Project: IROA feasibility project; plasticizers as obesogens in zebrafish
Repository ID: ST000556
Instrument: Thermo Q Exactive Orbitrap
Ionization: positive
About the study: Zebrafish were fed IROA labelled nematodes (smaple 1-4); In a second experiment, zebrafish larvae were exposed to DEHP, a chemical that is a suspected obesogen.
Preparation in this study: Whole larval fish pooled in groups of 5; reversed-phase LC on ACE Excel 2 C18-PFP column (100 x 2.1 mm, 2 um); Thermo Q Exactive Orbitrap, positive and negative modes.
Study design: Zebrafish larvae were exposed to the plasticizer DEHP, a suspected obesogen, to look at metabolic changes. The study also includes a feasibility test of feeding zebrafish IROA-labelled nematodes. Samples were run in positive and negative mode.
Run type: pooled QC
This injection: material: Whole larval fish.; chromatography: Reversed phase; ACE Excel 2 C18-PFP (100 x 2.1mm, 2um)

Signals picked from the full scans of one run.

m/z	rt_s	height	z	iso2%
186.980	336	9.6e4	-	-
180.990	336	9.2e4	-	-
82.537	336	9.0e4	-	-
184.985	336	2.4e5	-	-
223.987	336	5.3e4	-	-
79.520	337	1.0e5	-	-
183.988	339	8.3e4	-	-
104.045	339	4.0e4	-	-
90.977	340	9.5e4	-	-
79.520	342	8.9e4	-	-
353.124	345	1.4e5	1	6
227.114	345	6.7e4	1	-
151.035	347	1.7e5	-	-
150.014	347	1.5e5	-	-
172.956	347	5.2e4	-	-
82.022	347	4.0e4	-	-
176.013	349	3.7e4	-	-
83.022	349	2.6e5	-	-
158.003	349	1.9e5	-	-
90.504	349	5.3e4	-	-
129.052	350	4.2e4	-	-
83.037	350	3.7e4	-	-
211.002	351	6.9e4	-	-
195.968	352	9.2e4	-	-
134.045	352	1.4e5	-	-
126.972	353	3.6e4	-	-
83.037	353	5.0e4	-	-
79.520	353	9.8e4	-	-
83.536	354	6.9e4	-	-
88.521	354	7.1e4	-	-
83.022	356	1.9e5	-	-
81.014	357	6.5e4	-	-
83.536	358	7.1e4	-	-
83.037	359	6.0e4	-	-
224.127	360	6.0e4	1	-
83.536	361	7.2e4	-	-
77.999	361	3.9e4	-	-
118.050	363	5.2e4	-	-
83.022	363	1.4e5	-	-
202.179	364	1.4e5	1	-
83.537	364	5.9e4	-	-
157.084	365	1.8e5	1	-
83.536	366	8.1e4	-	-
96.526	368	4.1e4	-	-
83.037	368	7.0e4	-	-
90.550	369	6.1e4	-	-
302.115	370	7.9e4	-	-
77.999	371	5.9e4	-	-
83.037	372	7.1e4	-	-
77.998	372	5.6e4	-	-
85.076	372	7.2e4	-	-
77.999	373	6.7e4	-	-
77.999	375	6.5e4	-	-
163.997	375	4.7e4	-	-
70.514	375	4.3e4	-	-
99.506	375	3.4e4	-	-
102.055	376	7.9e4	1	-
87.004	376	5.1e4	-	-
162.002	376	5.5e4	-	-
88.039	376	4.6e4	-	-
367.139	376	2.4e5	-	-
173.083	376	1.0e5	2	-
164.994	376	7.2e4	-	-
190.993	376	6.9e4	-	-
345.158	376	2.2e5	1	-
241.128	376	1.8e5	1	-
167.083	376	8.3e4	-	-
104.070	376	4.0e4	-	-
250.038	376	3.7e4	-	-
194.088	377	3.1e5	-	-
131.081	377	2.9e5	-	-
109.074	377	2.9e5	-	-
137.069	377	2.5e5	-	-
149.059	377	1.6e5	1	-
173.103	377	1.4e5	-	-
188.068	377	1.4e5	1	-
79.520	377	1.1e5	-	-
161.003	377	6.8e4	-	-
108.536	377	6.6e4	-	-
97.029	377	6.3e4	-	-
76.039	377	6.2e4	-	-
100.529	377	5.6e4	-	-
97.074	377	5.5e4	-	-
216.070	377	3.9e4	-	-
155.080	377	3.3e5	-	-
125.097	377	3.1e5	-	-
131.049	377	1.3e5	1	-
256.057	377	1.0e5	-	-
103.054	377	9.5e4	1	-
116.071	377	9.5e4	-	-
170.100	377	9.0e4	-	-
113.069	377	9.0e4	-	-
77.999	377	8.2e4	-	-
84.081	377	7.6e4	-	-
103.050	377	7.1e4	-	-
368.143	377	4.4e4	-	-
143.040	377	1.4e5	-	-
107.049	377	4.5e4	-	-
257.147	377	4.0e4	-	-
99.504	377	3.6e4	-	-
